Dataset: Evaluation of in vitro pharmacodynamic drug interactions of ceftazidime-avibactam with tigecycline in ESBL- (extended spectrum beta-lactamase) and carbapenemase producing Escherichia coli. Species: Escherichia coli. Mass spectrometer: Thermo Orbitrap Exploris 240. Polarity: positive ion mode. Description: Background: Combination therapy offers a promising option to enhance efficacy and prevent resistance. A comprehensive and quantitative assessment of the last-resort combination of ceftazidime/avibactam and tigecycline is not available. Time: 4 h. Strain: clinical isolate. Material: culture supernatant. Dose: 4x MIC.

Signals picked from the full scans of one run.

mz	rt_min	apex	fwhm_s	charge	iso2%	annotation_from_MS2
269.106	3.27	3.9e7	20	1	4	C11H17N4O2S+
116.070	3.33	1.3e7	21	-	-
544.370	3.39	9.6e6	28	-	-
116.070	3.41	1.4e7	24	-	-
231.170	3.42	3.3e8	12	-	-	C11H23N2O3+
235.119	3.42	4.8e7	29	-	-	C11H15N4O2+
104.107	3.44	1.2e8	8	-	-	Choline, C5H14NO [M]+
104.107	3.45	1.3e8	4	-	-
104.107	3.48	1.4e8	4	1	-
104.107	3.53	1.5e8	5	1	-
522.422	3.55	1.5e7	7	1	4
316.223	3.56	8.7e7	20	1	1
199.144	3.56	8.6e6	19	1	-	C10H19N2O2+
546.386	3.62	1.1e7	20	1	-
132.102	3.62	8.6e6	6	-	-	C6H14NO2+
336.191	3.64	2.3e7	15	1	2
104.107	3.67	6.5e7	5	-	-
130.097	3.67	7.8e6	5	-	-	C5H12N3O+
231.170	3.69	7.2e8	16	-	-	C11H23N2O3+
247.108	3.69	9.3e6	13	1	-	C13H15N2O3+
231.170	3.73	1.0e9	9	1	-	C11H23N2O3+
270.192	3.73	2.6e8	12	1	1	C12H24N5O2+
104.107	3.73	1.1e8	4	-	-	Choline, C5H14NO [M]+
235.119	3.73	9.7e7	26	1	1	C11H15N4O2+
251.150	3.73	2.7e7	4	1	1
86.096	3.73	2.1e7	24	1	-	C5H12N+
72.081	3.73	1.7e7	19	-	-
237.134	3.73	1.7e7	43	1	-
269.106	3.73	1.4e7	4	-	-
491.286	3.73	8.3e6	19	1	4	C25H39N4O6+
232.167	3.73	7.4e6	20	1	-
279.170	3.73	6.7e6	4	-	-	C15H23N2O3+
130.097	3.75	1.6e7	7	1	-	C5H12N3O+
70.065	3.75	9.5e6	12	1	-
130.097	3.84	7.3e6	7	-	-	C5H12N3O+
314.207	3.90	3.5e7	18	1	1
304.176	3.90	1.8e7	11	1	1
116.070	3.90	1.2e7	12	-	-
229.155	3.95	3.1e8	17	-	-
132.102	3.95	3.5e7	10	-	-	C6H14NO2+
116.070	3.98	1.2e7	12	-	-
132.102	4.00	4.3e7	3	-	-	C6H14NO2+
510.328	4.06	1.2e7	22	1	4
326.207	4.07	1.7e7	41	-	-	C16H28N3O4+
70.065	4.14	6.7e6	5	-	-
116.070	4.17	1.2e7	7	-	-
265.154	4.18	5.6e7	17	-	-
132.102	4.21	7.5e7	13	-	-	C6H14NO2+
166.086	4.21	1.7e7	16	-	-	C9H12NO2+
231.170	4.23	1.2e8	4	-	-
263.142	4.23	2.9e7	14	1	5
270.192	4.23	1.9e7	4	-	-	C12H24N5O2+
266.158	4.23	8.4e6	18	1	-
242.186	4.24	8.3e7	20	-	-	C12H24N3O2+
229.154	4.26	1.4e9	11	1	1
360.191	4.26	9.1e6	44	-	-
394.233	4.29	1.6e7	16	1	-
70.064	4.29	1.0e7	11	1	-
70.065	4.29	9.3e6	11	1	-
622.380	4.29	9.2e6	13	1	-	C31H52N5O8+
229.154	4.31	1.5e9	14	1	-
166.086	4.31	2.2e7	6	-	-	C9H12NO2+
116.070	4.31	9.1e6	5	-	-
104.107	4.32	1.0e7	4	-	-
86.096	4.34	3.1e7	9	-	-	C5H12N+
229.147	4.34	1.4e7	15	-	-
276.170	4.34	1.2e7	14	1	-	C15H22N3O2+
230.152	4.34	1.2e7	24	1	-
229.148	4.34	1.1e7	12	-	-
70.065	4.34	9.4e6	19	-	-
104.107	4.40	1.2e7	4	-	-
86.096	4.43	3.7e7	6	-	-	C5H12N+
514.323	4.45	2.4e7	20	1	5	C24H44N5O7+
132.102	4.46	1.2e8	14	-	-	C6H14NO2+
470.297	4.46	1.3e7	18	1	5	C22H40N5O6+
242.186	4.49	1.4e8	9	1	1	C12H24N3O2+
573.396	4.52	1.0e7	12	1	7
231.113	4.54	1.4e7	9	1	-
120.081	4.55	3.4e7	7	-	-	C8H10N+
86.096	4.58	6.4e7	10	-	-	C5H12N+
332.218	4.58	4.2e7	22	1	2	C15H30N3O5+
116.070	4.65	1.2e7	32	-	-
295.165	4.66	1.1e8	12	1	1	C15H23N2O4+
166.086	4.69	4.5e8	7	1	-
132.102	4.69	1.9e8	4	-	-
249.127	4.69	9.3e6	14	1	5	C10H21N2O3S+
120.081	4.71	1.1e8	5	-	-	C8H10N+
560.365	4.71	1.9e7	32	1	-
594.349	4.72	2.6e7	11	1	6
120.081	4.75	1.4e8	11	1	-	C8H10N+
167.089	4.75	5.7e7	4	1	1
70.065	4.75	7.1e6	14	-	-
263.131	4.77	9.7e6	11	1	-
525.270	4.79	8.2e6	11	1	-
263.139	4.80	1.1e9	16	1	1
166.086	4.80	5.7e8	10	1	1	C9H11NO2 [M+H]+
86.096	4.80	1.2e8	7	-	-	C5H12N+
172.106	4.82	1.2e7	15	-	-
70.064	4.82	9.9e6	16	1	-
132.102	4.83	4.5e8	10	-	-	C6H14NO2+
304.176	4.83	2.0e8	11	1	1
263.148	4.85	7.6e6	16	-	-
86.096	4.86	1.6e8	5	-	-	C5H12N+
231.113	4.89	8.5e6	9	1	-
86.096	4.91	2.1e8	5	-	-	C5H12N+
132.102	4.94	7.1e8	6	-	-	C6H14NO2+
86.096	4.97	3.0e8	12	1	-	C5H12N+
256.177	4.97	2.8e8	8	1	1	C11H22N5O2+
132.102	5.00	8.6e8	10	1	-	C6H14NO2+
86.096	5.00	3.2e8	6	-	-	C5H12N+
139.119	5.00	8.1e6	17	-	-
329.149	5.05	3.0e7	11	1	2
87.100	5.06	1.7e7	6	-	-
254.161	5.08	3.3e8	12	1	-	C11H20N5O2+
116.070	5.09	1.2e7	24	-	-
132.104	5.09	9.6e6	6	-	-
120.081	5.13	1.2e7	10	-	-	C8H10N+
371.229	5.13	1.1e7	17	1	3	C17H31N4O5+
133.105	5.17	1.8e7	9	-	-
260.143	5.20	2.3e7	8	1	5	C11H22N3O2S+
276.170	5.25	1.4e8	9	1	1	C15H22N3O2+
595.326	5.25	7.2e6	7	1	6
320.164	5.28	3.4e7	9	1	5	C13H26N3O4S+
116.071	5.28	1.1e7	7	-	-
129.102	5.30	9.1e6	7	1	-
301.129	5.33	1.6e7	17	1	2	C15H17N4O3+
133.105	5.34	1.9e7	6	-	-
217.154	5.36	9.2e7	9	1	-
411.260	5.36	9.4e6	15	1	3
374.228	5.37	8.8e6	13	1	-
87.100	5.39	7.4e6	5	1	-
228.170	5.43	1.3e8	9	1	1	C11H22N3O2+
132.102	5.45	4.1e8	9	1	-
545.365	5.45	3.4e7	6	1	5
118.086	5.45	2.6e7	6	-	-
311.102	5.45	8.4e6	8	1	-	C17H15N2O4+
318.202	5.47	1.1e8	8	1	1	C14H28N3O5+
635.396	5.47	2.0e7	6	1	6
356.158	5.47	1.7e7	7	1	7	C14H27KN3O5+
187.108	5.47	1.3e7	9	1	-	C8H15N2O3+
139.119	5.47	1.0e7	10	-	-
340.184	5.47	8.5e6	7	1	-	C14H27N3NaO5+
159.113	5.47	8.0e6	7	1	-	C7H15N2O2+
132.102	5.48	4.2e8	5	1	-
86.096	5.48	1.9e8	9	-	-	C5H12N+
415.255	5.48	2.2e7	16	1	2	C19H35N4O6+
312.191	5.48	1.6e7	14	1	1
532.333	5.48	1.6e7	8	1	3
543.349	5.48	1.3e7	8	1	-
69.070	5.48	7.2e6	13	-	-
132.102	5.56	2.1e8	22	-	-	C6H14NO2+
226.155	5.59	1.5e8	12	1	-	C11H20N3O2+
249.126	5.62	5.3e7	7	1	4	C10H20N2O3S [M+H]+
295.165	5.65	1.0e8	7	1	1
118.086	5.68	1.4e8	11	-	-
235.165	5.70	1.4e7	17	1	-
118.086	5.71	1.9e8	7	-	-
371.240	5.73	3.6e7	8	1	1
254.161	5.74	6.0e7	8	1	-	C11H20N5O2+
86.096	5.76	3.2e7	10	-	-	C5H12N+
118.086	5.81	1.9e8	6	1	3
188.070	5.81	1.5e7	8	1	-
332.218	5.81	1.4e7	9	1	-	C15H30N3O5+
205.097	5.81	7.8e6	8	1	-	Tryptophan, C11H12N2O2 [M+H]+
70.065	5.82	7.1e6	7	1	-
318.202	5.85	1.8e7	9	1	1
215.139	5.87	1.1e9	8	1	1	C10H19N2O3+
216.142	5.87	1.2e8	8	1	-
532.334	5.87	1.2e7	7	1	4
70.065	5.87	9.5e6	8	1	-
86.096	5.90	2.3e7	3	-	-	C5H12N+
215.132	5.90	8.0e6	9	-	-
295.165	5.91	8.5e6	7	-	-
281.149	5.96	6.1e7	6	1	1	Tyrosyl-Valine, C14H20N2O4 [M+H]+
86.096	5.96	2.2e7	6	-	-	C5H12N+
146.117	5.98	1.0e7	6	1	-	C7H16NO2+
133.032	5.99	2.7e7	5	-	-	C5H9O2S+
104.053	5.99	1.3e7	5	-	-	C4H10NS+
564.305	6.01	2.0e7	10	1	3
247.111	6.04	3.1e8	7	1	4
350.174	6.04	1.1e8	7	1	4
201.123	6.04	7.6e6	9	1	-	C9H17N2O3+
596.277	6.05	3.7e7	6	1	8
388.130	6.05	8.5e6	9	1	9
699.340	6.05	7.2e6	6	1	6
306.148	6.10	1.5e7	7	1	6	C12H24N3O4S+
498.303	6.10	8.2e6	7	1	-	C22H40N7O6+
635.342	6.11	8.8e6	7	1	4
156.072	6.11	7.7e6	7	-	-
150.058	6.13	2.8e8	12	1	5	Methionine, C5H11NO2S [M+H]+
133.032	6.13	6.3e7	11	1	4	C5H9O2S+
104.053	6.13	2.8e7	9	1	4	C4H10NS+
286.176	6.15	2.8e8	6	1	1
151.061	6.15	1.6e7	12	1	6
571.344	6.16	2.8e7	5	1	5
324.132	6.16	9.1e6	6	1	7
348.203	6.16	6.7e6	13	1	-	C17H26N5O3+
203.139	6.19	8.8e7	11	1	1	C9H19N2O3+
86.096	6.19	1.8e7	5	1	-	C5H12N+
116.070	6.19	1.3e7	16	-	-
